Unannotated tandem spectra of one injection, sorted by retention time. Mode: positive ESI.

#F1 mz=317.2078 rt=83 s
major, > 15 %: 105.034 149.059 150.065
minor, ≤ 15 %: 84.081 106.038 130.084

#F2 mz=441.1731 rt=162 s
major, > 15 %: 441.172
minor, ≤ 15 %: 204.073 233.079 327.191

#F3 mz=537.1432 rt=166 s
major, > 15 %: 205.017 223.028 241.038 371.080
minor, ≤ 15 %: 206.020 224.032 242.041 259.050 372.083 389.092

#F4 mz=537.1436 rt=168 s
major, > 15 %: 205.017 223.027 241.038 371.080
minor, ≤ 15 %: 206.020 209.015 224.030 242.041 259.052 337.103 372.083 389.091 535.179

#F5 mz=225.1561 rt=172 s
major, > 15 %: 96.068 179.155 207.149
minor, ≤ 15 %: 95.061 97.967 109.074 111.054 123.086 149.096 162.129 166.142 208.157 209.157 223.138

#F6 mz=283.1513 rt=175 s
major, > 15 %: 172.062 265.141 283.151
minor, ≤ 15 %: 126.059 144.063 159.011 167.070 281.135

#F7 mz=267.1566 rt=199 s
major, > 15 %: 129.069 131.085 141.070 144.057 157.063 159.079 170.074 171.080 187.075 189.091 203.069 204.078 249.112 267.155

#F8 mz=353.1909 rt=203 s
major, > 15 %: 107.049 123.043 146.059 165.054 192.065 351.177 353.194
minor, ≤ 15 %: 95.048 119.048 135.065 137.060 147.045 162.096 193.070

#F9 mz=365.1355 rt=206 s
major, > 15 %: 86.098 129.052 131.047 137.061 147.043 151.077 161.059 197.164 267.166 277.070 349.206 363.172

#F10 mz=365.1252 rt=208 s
major, > 15 %: 365.124
minor, ≤ 15 %: 98.097 129.052 136.074 160.075 178.085 267.172 277.063 363.182

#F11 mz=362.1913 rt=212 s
major, > 15 %: 362.191
minor, ≤ 15 %: 83.048 111.042 140.068 146.055 149.062 178.087 261.161 271.092 314.234 315.233 346.191 359.686 360.174

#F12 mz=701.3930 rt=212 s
major, > 15 %: 701.393
minor, ≤ 15 %: 451.167

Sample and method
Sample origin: Homo sapiens
Acquired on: maXis
Treatment: before probiotic supplement
Method: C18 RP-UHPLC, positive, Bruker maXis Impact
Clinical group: pregnant
Material: rectal swab
Dataset: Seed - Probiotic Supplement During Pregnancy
